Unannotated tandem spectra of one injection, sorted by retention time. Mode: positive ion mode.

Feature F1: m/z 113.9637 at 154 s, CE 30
53.5302[19]
53.6528[17]
68.1664[100]
79.3811[18]
85.1233[17]
85.9679[19]
97.4248[67]

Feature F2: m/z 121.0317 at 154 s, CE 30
56.4473[73]
65.4522[73]
70.5929[100]
73.8384[71]
84.5746[81]
104.0780[70]
112.2233[82]

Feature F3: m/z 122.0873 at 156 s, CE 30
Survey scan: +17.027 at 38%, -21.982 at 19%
50.3028[61]
51.0914[68]
58.1480[63]
58.2600[59]
58.7667[67]
70.5929[100]
93.6035[66]
97.5784[67]

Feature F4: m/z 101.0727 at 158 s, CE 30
53.0368[81]
60.3444[81]
70.0334[76]
83.2405[86]
94.8917[77]
99.2404[100]

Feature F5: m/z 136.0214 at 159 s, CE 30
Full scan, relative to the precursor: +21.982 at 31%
54.3402[32]
54.9799[35]
66.5109[38]
70.1107[54]
70.5072[35]
72.3764[36]
84.0031[37]
85.2293[36]
88.5992[35]
136.0215[100]

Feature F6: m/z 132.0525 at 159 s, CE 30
55.0275[59]
59.4933[54]
70.1220[62]
72.9377[75]
86.0964[100]

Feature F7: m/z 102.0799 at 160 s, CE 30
59.0850[37]
60.8280[35]
65.5364[34]
68.3214[100]
68.3251[79]
71.5335[37]
78.1692[39]
93.0453[32]
97.4256[86]

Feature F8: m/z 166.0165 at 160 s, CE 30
103.0541[4]
120.0806[100]
121.0841[3]
131.0490[3]

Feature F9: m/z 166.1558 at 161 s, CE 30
103.0541[4]
120.0807[100]
121.0841[5]
131.0491[3]

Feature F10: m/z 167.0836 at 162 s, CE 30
104.0575[4]
120.0808[16]
121.0842[100]
132.0524[4]

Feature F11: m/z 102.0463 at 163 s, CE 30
54.1558[100]
55.9507[98]
91.3649[91]
100.2346[90]

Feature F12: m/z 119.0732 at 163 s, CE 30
57.9445[78]
70.5932[89]
72.1616[79]
73.8130[72]
99.5580[77]
117.5465[100]

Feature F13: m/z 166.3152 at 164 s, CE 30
103.0541[4]
120.0807[100]
121.0841[7]
131.0490[3]

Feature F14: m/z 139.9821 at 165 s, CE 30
50.9862[14]
95.0210[15]
116.9661[100]
139.9821[62]

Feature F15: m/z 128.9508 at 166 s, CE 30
52.4245[100]
99.4669[79]
112.6304[80]
122.9698[85]
125.8945[71]

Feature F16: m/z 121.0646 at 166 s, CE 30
70.3269[100]

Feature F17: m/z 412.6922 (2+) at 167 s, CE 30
70.0656[6]
73.0289[7]
75.0444[100]
76.0478[4]
85.0286[10]
112.0865[4]
126.0546[10]
136.0758[4]
159.0917[8]
175.1186[8]
339.6641[14]
340.1665[5]
678.3185[39]
679.3206[13]

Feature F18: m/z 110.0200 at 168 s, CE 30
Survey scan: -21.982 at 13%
65.1466[74]
70.2578[100]
71.9799[83]
92.0941[85]

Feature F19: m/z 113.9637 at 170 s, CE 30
56.0819[28]
59.6424[29]
66.9662[30]
68.1624[55]
68.1663[100]
71.8634[31]
75.2244[30]
77.1092[28]
97.4263[90]
98.1602[30]

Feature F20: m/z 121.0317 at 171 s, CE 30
54.7467[89]
54.9025[100]
55.4040[92]
66.3132[95]
67.6448[95]
70.5908[90]
79.2242[91]
94.9164[84]

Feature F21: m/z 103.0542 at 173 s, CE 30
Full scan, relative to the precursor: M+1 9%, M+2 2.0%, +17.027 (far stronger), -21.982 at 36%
50.6256[63]
52.6383[61]
70.2916[100]
90.7385[64]

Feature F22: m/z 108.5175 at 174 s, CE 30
51.2946[79]
51.6070[82]
58.3041[99]
97.4250[100]

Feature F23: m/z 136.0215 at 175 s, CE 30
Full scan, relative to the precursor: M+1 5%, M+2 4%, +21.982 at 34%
53.7350[33]
61.0567[34]
70.3244[38]
70.3278[51]
70.4707[30]
109.1899[40]
111.9517[32]
136.0216[100]

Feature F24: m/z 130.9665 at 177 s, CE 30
53.5298[30]
61.9173[33]
68.7917[100]
68.7951[34]
69.5769[31]
77.3584[29]
80.1984[33]
97.4255[65]

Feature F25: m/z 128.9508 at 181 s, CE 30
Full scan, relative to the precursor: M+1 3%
51.5900[100]
60.5265[89]
96.1293[93]

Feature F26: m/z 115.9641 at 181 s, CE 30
70.5926[98]
109.1802[100]
110.0113[96]

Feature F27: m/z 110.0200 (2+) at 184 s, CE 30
58.3854[20]
61.8254[20]
62.5653[19]
65.6444[20]
68.5983[100]
86.4793[23]
88.1184[26]
97.4258[46]
145.5144[20]

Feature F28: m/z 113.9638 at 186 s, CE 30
58.8359[14]
68.1644[100]
68.4447[13]
96.0108[14]
97.4234[44]
101.7814[15]

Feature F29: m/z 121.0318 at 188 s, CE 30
52.2185[85]
54.2094[91]
70.5939[100]
79.9743[87]
90.6084[88]
92.0265[86]
103.3514[82]

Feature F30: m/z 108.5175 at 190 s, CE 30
55.8474[93]
70.7975[88]
73.6097[96]
80.0952[94]
93.5734[100]

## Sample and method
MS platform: Thermo Scientific Q Exactive Plus
MassIVE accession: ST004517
